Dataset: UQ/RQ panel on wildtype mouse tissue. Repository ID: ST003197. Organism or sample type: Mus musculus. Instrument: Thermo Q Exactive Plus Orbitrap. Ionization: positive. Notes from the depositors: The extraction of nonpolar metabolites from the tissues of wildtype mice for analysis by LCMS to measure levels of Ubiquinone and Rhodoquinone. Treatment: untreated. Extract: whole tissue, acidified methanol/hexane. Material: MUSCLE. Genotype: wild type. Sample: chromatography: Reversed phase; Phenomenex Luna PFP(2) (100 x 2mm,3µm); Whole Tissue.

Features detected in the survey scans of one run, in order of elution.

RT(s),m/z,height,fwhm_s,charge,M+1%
552,967.692,2.9e4,1,-,-
552,643.371,2.7e4,2,-,-
552,793.561,2.7e4,2,-,-
552,609.356,2.5e4,8,-,-
552,812.636,2.4e4,1,-,-
552,968.710,2.3e4,2,-,-
552,877.622,2.3e4,4,-,-
552,646.633,2.3e4,1,-,-
552,661.456,2.1e4,2,-,-
552,751.516,2.1e4,4,-,-
552,864.623,2.4e4,1,-,-
552,735.525,2.0e4,2,-,-
553,820.608,2.3e4,1,-,-
553,701.399,4.7e4,9,-,-
553,837.601,3.8e4,2,-,-
553,815.647,2.9e4,1,-,-
553,900.685,2.3e4,2,-,-
553,635.454,2.2e4,3,-,-
553,631.555,2.0e4,2,-,-
553,647.475,5.2e4,1,-,-
553,903.643,4.8e4,2,1,45
553,872.751,4.7e4,7,-,-
553,785.576,4.7e4,17,-,-
553,799.579,4.7e4,4,-,-
553,709.507,4.6e4,35,1,29
553,944.720,4.0e4,51,-,-
553,864.631,3.8e4,13,-,-
553,946.727,3.6e4,4,-,-
553,965.734,3.2e4,3,-,-
553,880.639,3.1e4,6,-,-
553,847.624,3.1e4,4,1,52
553,797.568,3.0e4,3,-,-
553,821.613,2.9e4,6,-,-
553,683.442,2.9e4,10,-,-
553,655.488,2.9e4,10,-,-
553,688.529,2.9e4,13,-,-
553,604.609,2.9e4,8,-,-
553,766.523,2.7e4,44,-,-
553,661.446,2.6e4,1,1,63
553,818.594,2.4e4,9,-,-
553,833.592,2.4e4,3,1,63
553,643.353,2.4e4,2,-,-
553,605.541,2.2e4,2,-,-
553,962.727,2.1e4,9,-,-
553,729.533,2.1e4,17,-,-
553,757.592,4.5e4,31,-,-
553,967.701,3.3e4,4,-,-
553,955.722,3.2e4,2,-,-
553,963.715,3.2e4,3,1,63
553,950.692,3.2e4,2,-,-
553,954.736,2.8e4,5,-,-
553,839.665,5.2e4,16,-,-
553,842.697,4.8e4,22,-,-
553,787.585,4.5e4,17,1,71
553,947.708,4.4e4,4,1,74
553,616.626,4.4e4,3,-,-
553,888.752,3.9e4,1,-,-
553,942.735,3.7e4,2,-,-
553,829.620,3.7e4,13,-,-
553,645.454,3.6e4,3,-,-
553,677.479,3.6e4,5,-,-
553,902.688,3.4e4,14,-,-
553,901.691,3.3e4,3,-,-
553,675.502,3.2e4,4,-,-
553,879.749,3.2e4,5,-,-
553,874.805,3.2e4,13,-,-
553,877.755,3.0e4,5,-,-
553,631.470,2.9e4,31,-,-
553,771.605,2.9e4,7,-,-
553,957.715,2.8e4,6,-,-
553,755.557,2.8e4,3,-,-
553,846.615,2.8e4,4,-,-
553,971.740,2.7e4,8,-,-
553,853.722,2.6e4,5,-,-
553,820.597,2.6e4,1,-,-
553,774.429,2.5e4,7,-,-
553,638.611,2.3e4,6,-,-
553,860.692,2.2e4,11,-,-
553,795.626,2.2e4,4,-,-
553,800.565,2.2e4,1,-,-
553,812.626,2.1e4,1,-,-
553,634.646,2.1e4,5,-,-
553,960.711,2.1e4,2,-,-
553,656.506,2.1e4,2,-,-
553,831.634,2.1e4,4,-,-
553,730.553,2.1e4,29,-,-
553,600.471,2.3e4,27,-,-
553,900.663,2.3e4,2,-,-
553,691.489,2.1e4,3,-,-
554,800.579,2.4e4,2,-,-
554,605.418,3.1e4,1,-,-
554,837.593,2.9e4,1,-,-
555,926.704,5.0e4,2,-,-
555,890.658,4.8e4,5,-,-
555,616.628,4.5e4,3,-,-
555,649.448,4.3e4,25,-,-
555,747.526,4.3e4,17,-,-
555,888.756,3.7e4,2,-,-
555,950.680,3.6e4,2,-,-
555,797.622,3.6e4,3,-,-
555,930.682,3.5e4,1,-,-
555,836.573,3.3e4,9,-,-
555,659.531,3.2e4,22,-,-
555,611.353,3.2e4,8,-,-
555,774.567,3.1e4,6,-,-
555,954.728,3.1e4,3,-,-
555,648.477,3.1e4,5,-,-
555,965.718,3.0e4,1,-,-
555,655.385,2.9e4,3,-,-
555,847.631,2.9e4,2,-,-
555,844.706,2.2e4,4,-,-
555,956.735,2.1e4,1,-,-
555,828.607,2.1e4,1,-,-
555,784.614,2.1e4,2,-,-
555,703.507,2.1e4,3,-,-
555,705.511,2.1e4,3,-,-
555,942.728,3.5e4,3,-,-
555,750.524,2.1e4,2,-,-
555,666.640,2.1e4,24,-,-
555,783.614,2.6e4,4,-,-
555,691.497,2.3e4,7,-,-
556,900.687,2.6e4,2,-,-
556,786.579,2.3e4,2,-,-
556,661.444,2.1e4,2,-,-
556,856.653,2.9e4,2,-,-
556,813.607,4.6e4,3,-,-
556,814.645,4.0e4,7,-,-
556,845.616,3.8e4,17,-,-
556,811.572,3.6e4,2,-,-
556,701.413,3.5e4,3,-,-
556,955.730,3.4e4,2,-,-
556,930.675,3.2e4,2,-,-
556,901.673,2.9e4,2,-,-
556,946.733,2.7e4,1,-,-
556,753.499,2.6e4,7,-,-
556,853.593,2.5e4,2,-,-
556,792.555,2.5e4,2,-,-
556,683.442,2.5e4,7,-,-
556,674.500,2.4e4,9,-,-
556,977.698,2.2e4,2,-,-
556,966.742,2.0e4,1,-,-
556,629.612,2.6e4,3,-,-
556,812.628,2.2e4,4,-,-
556,847.624,2.9e4,2,-,-
556,827.601,2.9e4,2,-,-
556,605.406,2.6e4,2,-,-
556,798.683,2.1e4,1,-,-
556,755.563,2.9e4,3,-,-
557,843.718,4.5e4,5,-,-
557,954.733,3.5e4,9,-,-
557,947.727,3.3e4,1,-,-
557,837.603,3.2e4,2,-,-
557,851.600,2.3e4,2,-,-
557,705.505,2.1e4,3,-,-
557,771.608,2.1e4,2,-,-
557,904.675,2.1e4,3,-,-
557,648.468,2.5e4,2,-,-
557,899.735,5.0e4,2,-,-
557,879.753,2.7e4,2,-,-
557,948.718,2.1e4,1,-,-
557,825.588,2.6e4,1,-,-
557,789.603,2.2e4,1,-,-
558,880.753,2.5e4,10,-,-
558,783.625,2.7e4,1,-,-
559,811.581,4.5e4,4,-,-
559,879.601,4.3e4,1,-,-
559,901.689,4.2e4,2,-,-
559,879.743,4.0e4,2,-,-
559,629.480,3.8e4,38,-,-
559,616.627,3.7e4,4,-,-
559,803.605,3.6e4,12,-,-
559,842.704,3.5e4,2,-,-
559,900.686,3.5e4,3,1,90
559,605.415,3.3e4,3,-,-
559,969.737,3.2e4,2,1,88
559,930.684,3.1e4,2,-,-
559,798.667,3.0e4,7,-,-
559,846.615,3.0e4,2,-,-
559,880.636,2.9e4,4,-,-
559,655.386,2.8e4,7,-,-
559,810.560,2.7e4,5,-,-
559,643.355,2.5e4,1,-,-
559,973.741,2.4e4,8,1,61
559,629.622,2.4e4,1,-,-
559,828.607,2.1e4,2,-,-
559,953.720,5.2e4,16,1,59
559,799.571,5.2e4,8,-,-
559,619.438,5.0e4,53,-,-
559,840.680,4.8e4,13,-,-
559,872.752,4.6e4,25,-,-
559,671.470,4.2e4,12,-,-
559,802.602,3.9e4,20,-,-
559,942.723,3.8e4,3,-,-
559,843.696,3.8e4,1,-,-
559,759.575,3.7e4,16,-,-
559,961.718,3.6e4,10,-,-
559,946.728,3.5e4,6,-,-
559,829.621,3.5e4,5,-,-
559,963.724,3.3e4,8,1,68
559,679.476,3.3e4,9,-,-
